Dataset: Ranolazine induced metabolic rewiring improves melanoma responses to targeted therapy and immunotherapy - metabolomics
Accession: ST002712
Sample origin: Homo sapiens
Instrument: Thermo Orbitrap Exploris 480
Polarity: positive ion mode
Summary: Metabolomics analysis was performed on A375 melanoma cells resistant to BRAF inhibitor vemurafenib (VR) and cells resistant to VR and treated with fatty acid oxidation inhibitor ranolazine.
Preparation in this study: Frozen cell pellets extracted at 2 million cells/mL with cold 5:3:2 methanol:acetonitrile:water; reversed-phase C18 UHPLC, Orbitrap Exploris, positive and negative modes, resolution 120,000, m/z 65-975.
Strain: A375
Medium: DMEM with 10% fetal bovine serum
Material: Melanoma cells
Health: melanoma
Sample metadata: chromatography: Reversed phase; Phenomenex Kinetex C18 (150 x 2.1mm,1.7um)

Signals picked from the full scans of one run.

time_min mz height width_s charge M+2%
1.94 225.149 8.8e4 11 - -
1.94 332.170 8.8e4 2 - -
1.94 246.170 6.9e4 2 - -
1.94 262.165 5.1e4 2 - -
1.95 330.163 1.8e5 82 - -
1.95 257.136 1.5e5 2 - -
1.95 252.157 1.2e5 1 - -
1.95 195.138 9.8e4 9 - -
1.95 325.162 7.6e4 10 - -
1.95 180.159 6.7e4 1 - -
1.95 619.361 6.4e4 4 - -
1.95 202.016 5.7e4 1 - -
1.95 101.096 5.5e4 5 - -
1.95 439.230 5.4e4 5 - -
1.95 235.154 5.3e4 1 - -
1.95 520.340 4.7e4 4 - -
1.95 327.217 4.3e5 2 - -
1.95 251.162 4.2e5 2 - -
1.95 329.194 1.8e5 2 - -
1.95 167.107 1.5e5 9 - -
1.95 381.188 1.3e5 2 - -
1.95 193.159 1.3e5 2 - -
1.95 283.151 1.2e5 1 - -
1.95 242.175 9.4e4 1 - -
1.95 401.217 8.2e4 1 - -
1.95 193.122 7.8e4 9 - -
1.95 324.238 7.5e4 1 - -
1.95 353.194 5.7e4 2 - -
1.95 249.110 5.5e4 3 - -
1.95 441.209 5.4e4 2 - -
1.96 211.169 4.3e5 2 - -
1.96 237.149 1.3e5 5 - -
1.96 243.159 8.9e4 6 - -
1.96 503.296 7.9e4 3 - -
1.96 341.196 7.5e4 1 - -
1.96 348.202 6.7e4 2 - -
1.96 233.078 2.8e5 2 - -
1.96 413.266 1.3e5 8 - -
1.96 376.233 1.1e5 2 - -
1.96 187.126 1.1e5 38 - -
1.96 153.127 1.0e5 2 - -
1.96 149.060 9.2e4 1 - -
1.96 244.154 8.2e4 3 - -
1.96 99.081 8.1e4 2 - -
1.96 279.232 6.1e4 10 - -
1.96 112.520 6.0e4 2 - -
1.96 508.340 5.5e4 2 - -
1.97 183.078 8.6e5 2 - -
1.97 183.138 1.1e5 9 - -
1.97 205.060 8.1e4 1 - -
1.97 221.154 7.4e4 7 - -
1.97 283.191 5.9e4 2 - -
1.97 360.202 5.7e4 1 - -
1.97 216.196 1.8e5 1 - -
1.97 438.298 1.3e5 4 - -
1.97 241.144 8.7e4 10 - -
1.97 180.990 7.5e4 7 - -
1.97 268.063 7.3e4 1 - -
1.97 179.064 6.9e4 13 - -
1.97 253.180 6.7e4 4 - -
1.97 123.117 4.5e4 2 - -
1.98 316.285 6.1e5 1 1 -
1.98 195.993 2.3e5 11 - -
1.98 301.285 2.2e5 2 - -
1.98 129.127 1.8e5 2 - -
1.98 269.211 1.5e5 79 - -
1.98 335.106 1.4e5 1 - -
1.98 318.191 1.3e5 2 - -
1.98 494.361 1.3e5 10 - -
1.98 526.314 1.2e5 6 - -
1.98 508.376 1.1e5 5 - -
1.98 790.559 9.9e4 8 - -
1.98 201.149 8.1e4 4 - -
1.98 401.246 8.1e4 4 - -
1.98 123.081 8.0e4 12 - -
1.98 241.180 7.9e4 5 - -
1.98 223.133 6.4e4 2 - -
1.98 137.096 6.3e4 11 - -
1.98 717.563 5.6e4 1 - -
1.98 285.170 5.3e4 4 - -
1.98 432.259 5.1e4 4 - -
1.98 455.168 7.8e5 1 1 -
1.98 290.269 6.3e5 2 1 -
1.98 450.212 4.6e5 2 1 -
1.98 200.165 3.6e5 2 - -
1.98 480.345 3.0e5 6 - -
1.98 265.201 2.7e5 1 - -
1.98 433.186 2.6e5 1 - -
1.98 687.216 1.8e5 3 1 -
1.98 415.233 1.7e5 2 - -
1.98 287.183 1.6e5 1 - -
1.98 318.300 1.4e5 2 - -
1.98 131.974 1.1e5 13 - -
1.98 239.113 1.0e5 1 - -
1.98 239.128 9.8e4 3 - -
1.98 222.146 9.3e4 2 - -
1.98 267.159 8.9e4 5 - -
1.98 371.316 8.1e4 5 - -
1.98 413.756 7.4e4 4 - -
1.98 111.117 6.6e4 1 - -
1.98 267.268 5.0e4 3 - -
1.98 266.173 2.8e5 1 - -
1.98 367.269 2.7e5 2 - -
1.98 389.251 2.5e5 2 - -
1.98 384.296 2.4e5 2 - -
1.98 414.333 1.6e5 1 - -
1.98 421.265 1.6e5 4 - -
1.98 207.124 1.1e5 2 - -
1.98 352.291 6.7e4 4 - -
1.98 452.313 6.4e4 4 - -
1.99 186.222 7.0e5 2 1 -
1.99 367.173 1.7e5 3 - -
1.99 394.242 1.3e5 4 - -
1.99 436.355 1.2e5 11 - -
1.99 229.144 8.0e4 2 - -
1.99 518.322 7.4e4 2 - -
1.99 129.066 5.6e4 4 - -
1.99 225.185 5.1e4 75 - -
1.99 407.756 6.0e5 5 1 -
1.99 254.248 3.0e5 3 - -
1.99 369.264 2.3e5 2 - -
1.99 362.217 1.8e5 2 - -
1.99 250.619 1.5e5 1 - -
1.99 419.756 1.4e5 5 - -
1.99 443.241 1.3e5 2 - -
1.99 399.764 1.0e5 4 - -
1.99 462.343 7.2e4 1 - -
1.99 786.538 6.8e4 3 - -
1.99 281.175 6.2e4 3 - -
1.99 403.250 5.2e4 5 - -
1.99 256.154 4.9e4 1 - -
2.00 422.311 7.4e5 2 1 -
2.00 171.149 4.5e5 90 - -
2.00 151.112 2.8e5 2 - -
2.00 90.008 2.7e5 2 - -
2.00 502.293 2.3e5 6 1 -
2.00 334.295 2.1e5 2 - -
2.00 126.972 1.3e5 6 - -
2.00 716.523 1.2e5 16 1 -
2.00 181.122 1.1e5 11 - -
2.00 481.348 1.0e5 4 - -
2.00 327.180 9.0e4 3 - -
2.00 432.764 8.6e4 1 - -
2.00 793.559 7.6e4 4 - -
2.00 135.081 6.9e4 2 - -
2.00 139.112 6.2e4 65 - -
2.00 311.222 5.9e4 3 - -
2.00 788.046 5.8e4 1 - -
2.00 117.066 5.4e4 1 - -
2.00 393.740 3.0e5 4 - -
2.00 119.014 2.2e5 8 - -
2.00 99.014 2.1e5 4 - -
2.00 68.993 1.7e5 15 - -
2.00 717.591 1.5e5 12 - -
2.00 255.159 1.1e5 5 - -
2.00 297.168 1.1e5 4 - -
2.00 796.585 1.1e5 3 - -
2.00 415.261 1.0e5 5 - -
2.00 771.575 8.5e4 5 - -
2.00 301.201 8.5e4 1 - -
2.00 744.554 6.5e4 1 - -
2.00 78.505 6.4e4 4 - -
2.00 221.175 5.7e4 1 - -
2.00 113.096 5.0e4 2 - -
2.01 408.258 4.0e5 4 2 -
2.01 420.764 2.9e5 4 - -
2.01 406.748 2.6e5 5 2 -
2.01 293.196 1.5e5 1 - -
2.01 167.999 1.5e5 14 - -
2.01 526.293 1.5e5 5 - -
2.01 199.130 1.1e5 2 - -
2.01 420.258 1.1e5 3 - -
2.01 149.988 8.7e4 5 - -
2.01 770.570 8.6e4 4 - -
2.01 257.175 8.0e4 2 - -
2.01 807.571 7.2e4 5 - -
2.01 82.953 7.2e4 3 - -
2.01 357.246 6.0e4 1 - -
2.01 130.522 3.4e5 18 - -
2.01 288.290 2.3e5 2 - -
2.01 116.524 1.5e5 6 - -
2.01 199.180 1.3e5 30 - -
2.01 315.178 1.0e5 1 - -
2.01 269.102 1.0e5 3 - -
2.02 280.263 1.4e5 31 - -
2.02 228.053 6.6e5 3 - -
2.02 333.088 4.9e5 2 - -
2.02 242.011 2.6e5 3 - -
2.02 385.611 2.2e5 3 - -
2.02 725.532 2.1e5 13 - -
2.02 228.551 2.0e5 3 - -
2.02 454.072 2.0e5 2 - -
2.02 692.559 1.4e5 12 - -
2.02 783.357 1.3e5 1 - -
2.02 163.991 1.1e5 4 - -
2.02 207.038 5.7e5 3 - -
2.02 298.274 4.6e5 2 - -
2.02 923.823 3.8e5 1 - -
2.02 779.407 3.7e5 2 - -
2.02 105.033 3.4e5 2 - -
2.02 83.049 3.4e5 1 - -
2.02 174.530 2.9e5 2 - -
2.02 385.111 2.7e5 2 - -
2.02 656.416 2.5e5 2 - -
2.02 427.187 2.3e5 2 - -
2.02 269.139 2.2e5 9 - -
2.02 97.029 2.2e5 1 - -
2.02 446.217 2.1e5 2 - -
2.02 767.578 2.0e5 4 - -
2.02 87.081 2.0e5 1 - -
2.02 771.210 2.0e5 2 1 -
2.02 747.253 1.9e5 1 - -
2.02 804.554 1.9e5 6 - -
2.02 798.601 1.7e5 9 1 -
2.02 145.065 1.7e5 1 - -
2.02 94.295 1.2e5 2 - -
2.02 99.044 1.1e5 2 - -
2.03 69.033 8.9e5 2 - -
2.03 418.186 6.3e5 2 1 -
2.03 127.039 5.9e5 2 - -
2.03 89.788 5.8e5 2 - -
2.03 94.044 5.5e5 2 - -
2.03 765.897 5.4e5 2 2 -
2.03 718.575 5.3e5 15 1 17
2.03 82.253 5.0e5 2 - -
2.03 145.050 4.9e5 2 - -
2.03 81.703 4.8e5 2 - -
2.03 417.202 4.8e5 2 - -
2.03 388.106 4.2e5 1 - -
2.03 249.064 4.2e5 3 - -
2.03 744.591 4.0e5 12 - -
2.03 743.253 3.9e5 1 2 -
2.03 355.118 3.7e5 1 - -
2.03 792.590 3.4e5 14 1 -
2.03 716.559 3.1e5 7 1 -
2.03 95.283 2.9e5 2 - -
2.03 944.967 2.8e5 2 2 -
2.03 752.383 2.8e5 2 1 -
2.03 217.086 2.7e5 1 - -
2.03 107.048 2.7e5 2 - -
2.03 397.324 2.7e5 12 - -
2.03 495.098 2.7e5 2 - -
2.03 464.207 2.5e5 1 - -
2.03 82.695 2.4e5 1 - -
2.03 422.157 2.3e5 2 - -
2.03 85.028 2.2e5 1 - -
2.03 742.575 2.1e5 2 - -
2.03 769.594 2.1e5 11 1 -
2.03 957.976 2.1e5 1 - -
2.03 924.323 2.0e5 1 - -
2.03 458.254 1.8e5 2 - -
2.03 250.062 1.7e5 2 - -
2.03 781.556 1.7e5 12 - -
2.03 419.181 1.7e5 2 - -
2.03 111.796 1.6e5 1 - -
2.03 175.075 1.6e5 2 - -
2.03 812.213 1.5e5 1 - -
2.03 90.038 1.4e5 1 - -
2.03 820.622 1.4e5 6 - -
2.03 105.034 1.4e5 2 - -
2.03 728.522 1.4e5 13 - -
2.03 296.258 1.2e5 7 - -
2.03 200.237 1.0e5 2 - -
2.03 369.352 7.2e5 29 - -
2.03 522.356 6.6e5 4 1 -
2.03 720.554 6.2e5 13 - -
2.03 214.180 4.3e5 2 - -
2.03 564.182 4.1e5 1 2 -
2.03 188.092 4.1e5 2 - -
2.03 794.606 3.9e5 14 1 -
2.03 731.607 3.7e5 11 1 -
2.03 834.601 3.6e5 12 1 -
2.03 186.131 3.2e5 9 - -
2.03 764.890 2.9e5 2 2 -
2.03 442.338 2.5e5 2 - -
2.03 729.591 2.4e5 11 1 -
2.03 155.974 2.1e5 2 - -
2.03 705.591 2.1e5 9 1 -
2.03 226.553 1.7e5 2 - -
2.03 87.044 1.6e5 2 - -
2.03 690.544 1.6e5 6 - -
2.03 297.242 1.6e5 83 - -
2.03 528.309 1.5e5 6 - -
2.03 432.238 1.5e5 1 - -
2.03 197.154 1.5e5 4 - -
2.03 240.232 1.5e5 1 - -
2.03 619.361 1.4e5 2 - -
2.03 143.107 1.4e5 6 - -
2.03 400.106 1.3e5 2 - -
2.03 615.409 1.2e5 12 - -
2.03 291.162 1.2e5 1 - -
2.03 155.143 9.8e4 8 - -
2.04 357.134 8.1e5 2 - -
2.04 390.191 7.1e5 2 1 -
2.04 416.207 6.9e5 1 - -
2.04 441.202 6.5e5 2 - -
2.04 227.407 6.4e5 3 - -
2.04 420.202 4.1e5 2 - -
2.04 236.556 3.7e5 3 - -
2.04 333.589 2.6e5 2 - -
2.04 227.164 2.3e5 2 - -
2.04 390.183 1.6e5 2 - -
2.04 756.552 1.5e5 9 - -
2.04 473.228 1.3e5 2 - -
2.04 403.242 1.3e5 1 - -
2.04 87.177 1.2e5 12 - -
2.04 209.154 1.1e5 9 - -
2.04 239.164 1.1e5 10 - -
2.04 718.594 1.0e5 5 - -
2.04 711.372 8.8e5 2 1 -
2.04 836.617 5.4e5 12 - -
2.04 195.043 2.5e5 2 - -
2.04 775.605 2.0e5 11 - -
2.04 818.606 1.9e5 13 - -
2.04 207.539 1.5e5 2 - -
2.04 813.620 1.5e5 9 - -
2.04 214.253 1.3e5 1 - -
2.04 352.291 1.2e5 4 - -
2.04 155.994 1.1e5 8 - -
2.04 371.316 9.3e4 6 - -
2.05 313.237 7.5e5 2 1 -
2.05 657.252 5.4e5 1 1 -
2.05 459.074 3.7e5 3 - -
2.05 778.904 2.5e5 3 - -
2.05 748.578 2.4e5 14 - -
2.05 751.882 2.4e5 3 - -
2.05 743.310 2.2e5 1 - -
2.05 230.175 1.4e5 2 - -
2.05 127.087 1.2e5 15 - -
2.05 340.269 1.2e5 1 - -
2.05 294.155 4.8e5 2 - -
2.05 195.138 1.8e5 2 - -
2.05 99.013 1.4e5 1 - -
2.05 141.091 1.2e5 4 - -
2.05 231.086 1.1e5 1 - -
2.05 362.225 9.8e4 5 - -
2.06 203.091 7.1e5 2 - -
2.06 157.050 5.2e5 2 - -
2.06 768.591 3.7e5 11 - -
2.06 736.577 2.3e5 15 - -
2.06 213.601 2.1e5 2 - -
2.06 203.081 1.9e5 5 - -
2.06 77.999 1.3e5 11 - -
2.06 121.065 1.2e5 2 - -
2.06 585.819 9.6e4 2 - -
2.06 808.585 7.5e5 16 1 -
2.06 84.510 7.3e5 13 - -
2.06 391.284 7.1e5 16 1 -
2.06 524.371 4.7e5 6 1 -
2.06 340.231 4.2e5 2 - -
2.06 774.601 4.0e5 14 - -
2.06 84.286 3.1e5 13 - -
2.06 721.558 3.0e5 12 - -
2.06 482.324 2.8e5 3 - -
2.06 318.300 2.7e5 2 - -
2.06 90.008 2.5e5 2 - -
2.06 766.574 2.3e5 14 - -
2.06 837.620 2.1e5 14 - -
2.06 586.827 2.1e5 4 2 -
2.06 796.585 1.5e5 11 - -
2.06 271.190 1.3e5 2 - -
2.06 113.017 1.2e5 3 - -
2.06 234.114 1.2e5 1 - -
2.06 743.542 1.1e5 15 - -
2.06 84.398 1.1e5 15 - -
2.06 181.159 1.0e5 1 - -
2.06 435.343 9.9e4 3 - -
2.06 322.186 9.1e4 1 - -
2.06 722.513 8.6e4 11 - -
2.06 760.540 7.8e4 9 - -
2.06 84.733 6.3e4 8 - -
2.07 724.528 4.1e5 14 - -
2.07 84.621 3.3e5 15 - -
2.07 81.395 3.2e5 14 - -
2.07 112.528 3.0e5 9 - -
2.07 87.401 3.0e5 15 - -
2.07 225.196 2.8e5 1 - -
2.07 111.092 2.2e5 2 - -
2.07 745.594 2.0e5 9 - -
2.07 789.610 2.0e5 12 - -
2.07 778.538 1.9e5 12 - -
2.07 199.169 1.6e5 2 - -
2.07 89.008 1.5e5 5 - -
2.07 116.524 1.2e5 6 - -
2.07 81.507 1.2e5 13 - -
2.07 774.544 1.1e5 15 - -
2.07 819.610 9.7e4 10 - -
2.07 82.953 9.3e4 10 - -
2.07 279.217 8.8e4 1 - -
2.07 183.988 8.5e4 4 - -
2.07 81.619 8.4e4 9 - -
2.07 650.440 7.8e4 5 - -
2.07 132.102 7.8e4 13 - -
2.07 800.616 6.5e4 1 - -
2.07 506.360 5.8e4 1 - -
2.07 130.086 5.5e4 2 - -
2.07 130.533 4.9e5 22 - -
2.07 149.023 3.0e5 2 - -
2.07 766.539 2.5e5 16 1 -
2.07 257.172 2.5e5 1 - -
